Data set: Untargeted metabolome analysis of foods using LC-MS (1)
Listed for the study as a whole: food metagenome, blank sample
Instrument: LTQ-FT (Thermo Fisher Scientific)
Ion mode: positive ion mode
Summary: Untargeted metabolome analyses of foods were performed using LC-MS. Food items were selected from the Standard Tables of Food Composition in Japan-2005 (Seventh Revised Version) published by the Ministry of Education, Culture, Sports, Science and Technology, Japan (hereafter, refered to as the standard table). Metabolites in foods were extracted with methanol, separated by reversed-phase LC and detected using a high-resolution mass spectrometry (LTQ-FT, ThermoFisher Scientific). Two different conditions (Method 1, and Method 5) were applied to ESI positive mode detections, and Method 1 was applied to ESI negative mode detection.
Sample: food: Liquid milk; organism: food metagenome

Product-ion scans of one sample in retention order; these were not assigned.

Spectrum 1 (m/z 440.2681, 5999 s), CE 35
| m/z | rel. int. |
|---|---|
| 132.900 | 22 |
| 159.168 | 21 |
| 250.109 | 29 |
| 284.303 | 38 |
| 295.345 | 30 |
| 379.448 | 36 |
| 384.242 | 58 |
| 404.930 | 37 |
| 408.332 | 48 |
| 422.123 | 100 |

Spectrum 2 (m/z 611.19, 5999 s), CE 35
| m/z | rel. int. |
|---|---|
| 221.027 | 5 |
| 222.197 | 8 |
| 266.986 | 14 |
| 268.118 | 7 |
| 281.061 | 4 |
| 355.083 | 100 |
| 356.187 | 62 |
| 537.475 | 6 |
| 555.070 | 6 |
| 576.056 | 6 |

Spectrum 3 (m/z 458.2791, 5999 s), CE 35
| m/z | rel. int. |
|---|---|
| 218.238 | 27 |
| 257.862 | 26 |
| 269.110 | 23 |
| 351.248 | 23 |
| 388.269 | 34 |
| 423.217 | 26 |
| 427.485 | 43 |
| 439.416 | 47 |
| 440.239 | 100 |
| 441.205 | 99 |

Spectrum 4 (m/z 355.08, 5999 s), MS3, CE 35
| m/z | rel. int. |
|---|---|
| 267.022 | 100 |
| 285.008 | 21 |

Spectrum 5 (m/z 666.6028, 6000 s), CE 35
| m/z | rel. int. |
|---|---|
| 281.073 | 54 |
| 442.296 | 76 |
| 498.338 | 55 |
| 540.973 | 69 |
| 546.572 | 79 |
| 609.777 | 100 |
| 610.714 | 70 |
| 648.236 | 45 |
| 649.685 | 76 |
| 651.204 | 52 |

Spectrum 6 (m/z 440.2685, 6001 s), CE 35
| m/z | rel. int. |
|---|---|
| 156.910 | 11 |
| 353.398 | 9 |
| 365.792 | 8 |
| 381.849 | 7 |
| 405.052 | 9 |
| 407.751 | 30 |
| 408.672 | 50 |
| 421.416 | 36 |
| 422.351 | 100 |
| 423.428 | 9 |

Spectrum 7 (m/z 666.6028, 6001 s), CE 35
| m/z | rel. int. |
|---|---|
| 352.210 | 28 |
| 439.435 | 40 |
| 457.311 | 34 |
| 495.337 | 100 |
| 607.909 | 25 |
| 610.616 | 22 |
| 611.448 | 39 |
| 613.146 | 41 |
| 628.998 | 25 |
| 649.479 | 32 |

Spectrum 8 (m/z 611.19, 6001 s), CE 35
| m/z | rel. int. |
|---|---|
| 221.156 | 6 |
| 267.282 | 12 |
| 267.948 | 10 |
| 281.267 | 9 |
| 282.144 | 10 |
| 346.014 | 7 |
| 355.158 | 100 |
| 356.151 | 42 |
| 489.441 | 8 |
| 575.371 | 5 |

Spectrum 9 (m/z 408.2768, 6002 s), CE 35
| m/z | rel. int. |
|---|---|
| 185.108 | 12 |
| 275.254 | 13 |
| 315.028 | 13 |
| 341.339 | 32 |
| 355.192 | 21 |
| 359.015 | 41 |
| 373.115 | 14 |
| 377.351 | 100 |
| 389.894 | 58 |
| 391.082 | 31 |

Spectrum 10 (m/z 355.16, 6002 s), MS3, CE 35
| m/z | rel. int. |
|---|---|
| 267.100 | 100 |
| 285.840 | 4 |

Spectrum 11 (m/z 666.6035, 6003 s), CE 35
| m/z | rel. int. |
|---|---|
| 339.186 | 67 |
| 357.086 | 42 |
| 358.017 | 90 |
| 496.404 | 55 |
| 553.389 | 100 |
| 554.519 | 55 |
| 579.668 | 80 |
| 591.757 | 55 |
| 648.576 | 75 |
| 649.437 | 43 |

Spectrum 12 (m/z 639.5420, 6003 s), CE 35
| m/z | rel. int. |
|---|---|
| 389.188 | 11 |
| 411.496 | 31 |
| 439.453 | 7 |
| 467.532 | 100 |
| 485.120 | 36 |
| 621.540 | 14 |

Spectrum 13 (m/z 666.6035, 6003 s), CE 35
| m/z | rel. int. |
|---|---|
| 401.957 | 94 |
| 413.411 | 66 |
| 495.568 | 70 |
| 554.634 | 47 |
| 592.795 | 58 |
| 595.436 | 52 |
| 597.112 | 75 |
| 622.892 | 67 |
| 630.032 | 51 |
| 649.325 | 100 |

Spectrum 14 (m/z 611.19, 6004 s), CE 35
| m/z | rel. int. |
|---|---|
| 221.131 | 5 |
| 267.074 | 15 |
| 281.172 | 11 |
| 355.032 | 100 |
| 356.143 | 51 |
| 371.032 | 9 |
| 537.418 | 7 |

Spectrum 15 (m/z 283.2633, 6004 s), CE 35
| m/z | rel. int. |
|---|---|
| 94.931 | 6 |
| 114.979 | 5 |
| 149.101 | 10 |
| 151.117 | 6 |
| 177.106 | 9 |
| 191.211 | 5 |
| 205.160 | 6 |
| 241.037 | 6 |
| 247.228 | 33 |
| 265.227 | 100 |

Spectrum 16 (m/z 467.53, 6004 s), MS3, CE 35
| m/z | rel. int. |
|---|---|
| 137.017 | 35 |
| 154.765 | 29 |
| 215.286 | 80 |
| 233.035 | 39 |
| 257.036 | 6 |
| 313.582 | 6 |
| 326.607 | 26 |
| 330.900 | 24 |
| 426.027 | 45 |
| 451.603 | 100 |

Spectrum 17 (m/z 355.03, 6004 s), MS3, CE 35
| m/z | rel. int. |
|---|---|
| 101.939 | 6 |
| 267.117 | 100 |
| 339.210 | 11 |

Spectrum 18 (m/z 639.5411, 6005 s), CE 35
| m/z | rel. int. |
|---|---|
| 389.278 | 7 |
| 411.403 | 36 |
| 429.229 | 7 |
| 467.467 | 100 |
| 485.077 | 46 |
| 611.413 | 6 |
| 621.461 | 11 |

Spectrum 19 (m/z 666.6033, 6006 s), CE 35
| m/z | rel. int. |
|---|---|
| 373.138 | 17 |
| 416.271 | 25 |
| 439.330 | 16 |
| 483.374 | 30 |
| 495.460 | 40 |
| 496.175 | 33 |
| 567.435 | 15 |
| 639.957 | 22 |
| 649.007 | 15 |
| 649.608 | 100 |

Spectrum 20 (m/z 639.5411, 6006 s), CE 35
| m/z | rel. int. |
|---|---|
| 372.009 | 9 |
| 388.858 | 14 |
| 390.374 | 8 |
| 411.711 | 8 |
| 429.852 | 23 |
| 430.509 | 14 |
| 467.724 | 100 |
| 485.059 | 40 |
| 486.233 | 37 |
| 622.920 | 11 |

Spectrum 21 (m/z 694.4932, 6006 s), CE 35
| m/z | rel. int. |
|---|---|
| 607.423 | 9 |
| 663.342 | 100 |

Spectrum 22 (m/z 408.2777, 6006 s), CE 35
| m/z | rel. int. |
|---|---|
| 134.832 | 8 |
| 173.132 | 7 |
| 239.264 | 13 |
| 281.191 | 8 |
| 334.165 | 23 |
| 338.796 | 7 |
| 341.388 | 11 |
| 359.164 | 10 |
| 377.300 | 100 |
| 390.297 | 34 |

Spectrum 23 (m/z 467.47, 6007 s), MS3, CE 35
| m/z | rel. int. |
|---|---|
| 155.015 | 5 |
| 184.841 | 5 |
| 215.046 | 29 |
| 283.579 | 8 |
| 295.163 | 12 |
| 415.345 | 4 |
| 437.172 | 6 |
| 451.513 | 100 |

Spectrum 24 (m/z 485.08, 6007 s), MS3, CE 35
| m/z | rel. int. |
|---|---|
| 369.504 | 100 |

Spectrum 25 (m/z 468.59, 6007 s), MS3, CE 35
| m/z | rel. int. |
|---|---|
| 155.023 | 9 |
| 180.219 | 6 |
| 215.231 | 63 |
| 216.116 | 17 |
| 233.236 | 8 |
| 296.140 | 11 |
| 314.239 | 8 |
| 409.809 | 13 |
| 430.403 | 7 |
| 452.512 | 100 |

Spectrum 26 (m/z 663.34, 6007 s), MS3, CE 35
| m/z | rel. int. |
|---|---|
| 551.451 | 43 |
| 607.484 | 100 |

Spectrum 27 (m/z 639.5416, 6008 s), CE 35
| m/z | rel. int. |
|---|---|
| 341.336 | 4 |
| 369.384 | 6 |
| 371.234 | 10 |
| 389.211 | 20 |
| 411.445 | 86 |
| 427.689 | 4 |
| 429.058 | 10 |
| 484.956 | 100 |
| 611.315 | 24 |
| 620.877 | 9 |

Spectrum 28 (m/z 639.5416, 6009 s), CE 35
| m/z | rel. int. |
|---|---|
| 411.494 | 19 |
| 412.451 | 18 |
| 429.686 | 10 |
| 467.411 | 38 |
| 468.487 | 100 |
| 484.003 | 6 |
| 484.984 | 18 |
| 486.120 | 27 |
| 621.556 | 9 |
| 622.610 | 18 |

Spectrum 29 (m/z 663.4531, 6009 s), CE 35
| m/z | rel. int. |
|---|---|
| 327.384 | 8 |
| 495.375 | 6 |
| 551.281 | 64 |
| 607.327 | 100 |

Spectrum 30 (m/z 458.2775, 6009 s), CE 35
| m/z | rel. int. |
|---|---|
| 148.951 | 14 |
| 162.872 | 16 |
| 265.253 | 12 |
| 316.281 | 14 |
| 417.096 | 29 |
| 422.507 | 28 |
| 423.258 | 14 |
| 439.394 | 58 |
| 440.244 | 100 |
| 441.201 | 32 |

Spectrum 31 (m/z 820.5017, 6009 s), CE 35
| m/z | rel. int. |
|---|---|
| 329.226 | 4 |
| 477.276 | 12 |
| 594.698 | 5 |
| 595.393 | 8 |
| 699.233 | 54 |
| 803.290 | 100 |

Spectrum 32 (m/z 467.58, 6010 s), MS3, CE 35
| m/z | rel. int. |
|---|---|
| 215.178 | 69 |
| 233.212 | 11 |
| 253.134 | 5 |
| 255.420 | 6 |
| 295.241 | 40 |
| 313.534 | 10 |
| 346.738 | 6 |
| 411.512 | 10 |
| 441.448 | 7 |
| 451.617 | 100 |

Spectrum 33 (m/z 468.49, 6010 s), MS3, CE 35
| m/z | rel. int. |
|---|---|
| 154.028 | 88 |
| 173.039 | 81 |
| 199.574 | 100 |
| 452.807 | 81 |

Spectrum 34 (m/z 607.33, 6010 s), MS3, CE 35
| m/z | rel. int. |
|---|---|
| 495.423 | 20 |
| 551.387 | 100 |

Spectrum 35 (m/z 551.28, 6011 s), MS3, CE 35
| m/z | rel. int. |
|---|---|
| 495.375 | 100 |

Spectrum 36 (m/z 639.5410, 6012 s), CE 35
| m/z | rel. int. |
|---|---|
| 369.255 | 21 |
| 389.371 | 32 |
| 390.292 | 36 |
| 429.048 | 23 |
| 467.258 | 100 |
| 467.858 | 19 |
| 485.447 | 77 |
| 486.187 | 29 |
| 622.512 | 60 |
| 623.650 | 20 |

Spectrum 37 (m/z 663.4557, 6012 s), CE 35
| m/z | rel. int. |
|---|---|
| 495.356 | 8 |
| 551.294 | 53 |
| 607.453 | 100 |

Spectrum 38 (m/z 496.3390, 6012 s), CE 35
| m/z | rel. int. |
|---|---|
| 183.996 | 61 |
| 439.980 | 8 |
| 447.256 | 6 |
| 465.090 | 13 |
| 478.469 | 100 |
| 479.334 | 8 |

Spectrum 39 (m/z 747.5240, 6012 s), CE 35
| m/z | rel. int. |
|---|---|
| 309.153 | 7 |
| 330.136 | 18 |
| 508.071 | 43 |
| 611.296 | 18 |
| 612.144 | 8 |
| 663.466 | 100 |
| 677.827 | 8 |
| 716.456 | 14 |
| 729.247 | 31 |
| 730.237 | 11 |

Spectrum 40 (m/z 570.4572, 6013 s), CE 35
| m/z | rel. int. |
|---|---|
| 371.191 | 14 |
| 553.172 | 100 |

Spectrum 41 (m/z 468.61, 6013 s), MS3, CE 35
| m/z | rel. int. |
|---|---|
| 154.879 | 4 |
| 183.806 | 5 |
| 215.143 | 10 |
| 216.131 | 11 |
| 233.644 | 22 |
| 255.704 | 28 |
| 297.149 | 10 |
| 340.900 | 7 |
| 452.580 | 100 |

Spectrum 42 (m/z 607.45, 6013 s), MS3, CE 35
| m/z | rel. int. |
|---|---|
| 495.250 | 26 |
| 551.385 | 100 |

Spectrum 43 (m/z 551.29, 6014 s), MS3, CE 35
| m/z | rel. int. |
|---|---|
| 495.410 | 100 |

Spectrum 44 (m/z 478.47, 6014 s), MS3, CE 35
| m/z | rel. int. |
|---|---|
| 162.165 | 18 |
| 239.289 | 20 |
| 283.364 | 12 |
| 379.486 | 42 |
| 419.300 | 100 |
| 463.884 | 13 |

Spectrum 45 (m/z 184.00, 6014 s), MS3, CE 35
| m/z | rel. int. |
|---|---|
| 60.005 | 32 |
| 70.971 | 15 |
| 86.027 | 100 |
| 125.062 | 10 |

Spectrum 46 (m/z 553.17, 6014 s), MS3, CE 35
| m/z | rel. int. |
|---|---|
| 161.264 | 6 |
| 220.864 | 12 |
| 270.860 | 14 |
| 273.448 | 14 |
| 315.047 | 35 |
| 371.244 | 100 |
| 454.578 | 16 |
| 506.585 | 4 |

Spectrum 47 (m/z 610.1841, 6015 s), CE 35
| m/z | rel. int. |
|---|---|
| 267.080 | 16 |
| 281.065 | 9 |
| 355.155 | 100 |
| 371.055 | 6 |
| 576.936 | 5 |
| 591.700 | 6 |

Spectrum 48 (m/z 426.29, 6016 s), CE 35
| m/z | rel. int. |
|---|---|
| 197.866 | 8 |
| 245.204 | 10 |
| 281.204 | 8 |
| 332.223 | 12 |
| 363.328 | 9 |
| 380.074 | 10 |
| 391.124 | 14 |
| 408.194 | 100 |
| 409.254 | 30 |
| 411.386 | 15 |

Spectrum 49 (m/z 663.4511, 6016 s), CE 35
| m/z | rel. int. |
|---|---|
| 495.272 | 4 |
| 551.415 | 48 |
| 606.874 | 12 |
| 607.486 | 100 |

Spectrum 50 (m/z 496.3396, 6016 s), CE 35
| m/z | rel. int. |
|---|---|
| 184.000 | 100 |
| 315.004 | 4 |
| 343.238 | 5 |
| 439.930 | 7 |
| 465.229 | 22 |
| 478.445 | 97 |
| 479.278 | 38 |

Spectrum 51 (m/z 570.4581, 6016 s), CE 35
| m/z | rel. int. |
|---|---|
| 371.278 | 9 |
| 553.332 | 100 |

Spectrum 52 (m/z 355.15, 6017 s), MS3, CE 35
| m/z | rel. int. |
|---|---|
| 267.114 | 100 |
| 284.831 | 15 |
| 339.231 | 6 |

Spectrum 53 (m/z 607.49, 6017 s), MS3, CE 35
| m/z | rel. int. |
|---|---|
| 495.372 | 30 |
| 551.312 | 100 |

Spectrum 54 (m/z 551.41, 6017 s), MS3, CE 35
| m/z | rel. int. |
|---|---|
| 495.363 | 100 |

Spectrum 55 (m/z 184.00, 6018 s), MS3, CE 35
| m/z | rel. int. |
|---|---|
| 51.336 | 20 |
| 59.938 | 32 |
| 86.058 | 100 |
| 125.138 | 24 |

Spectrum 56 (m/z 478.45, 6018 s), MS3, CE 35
| m/z | rel. int. |
|---|---|
| 148.069 | 6 |
| 163.135 | 16 |
| 267.876 | 9 |
| 418.292 | 5 |
| 419.395 | 100 |
| 442.471 | 7 |

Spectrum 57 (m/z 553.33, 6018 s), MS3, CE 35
| m/z | rel. int. |
|---|---|
| 195.002 | 33 |
| 221.247 | 16 |
| 265.093 | 15 |
| 271.161 | 15 |
| 286.914 | 17 |
| 309.249 | 16 |
| 315.026 | 31 |
| 371.352 | 100 |
| 437.622 | 19 |
| 465.437 | 50 |

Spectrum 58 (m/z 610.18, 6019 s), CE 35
| m/z | rel. int. |
|---|---|
| 267.104 | 11 |
| 281.112 | 6 |
| 355.191 | 100 |
| 371.120 | 6 |
| 576.781 | 6 |
| 591.510 | 6 |

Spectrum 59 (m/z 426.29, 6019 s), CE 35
| m/z | rel. int. |
|---|---|
| 215.249 | 12 |
| 252.826 | 12 |
| 272.105 | 10 |
| 281.320 | 18 |
| 343.241 | 9 |
| 371.328 | 9 |
| 377.339 | 29 |
| 380.329 | 32 |
| 407.970 | 100 |
| 408.852 | 74 |

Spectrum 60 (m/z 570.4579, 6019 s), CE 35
| m/z | rel. int. |
|---|---|
| 265.115 | 4 |
| 314.933 | 5 |
| 371.286 | 18 |
| 552.235 | 7 |
| 553.351 | 100 |
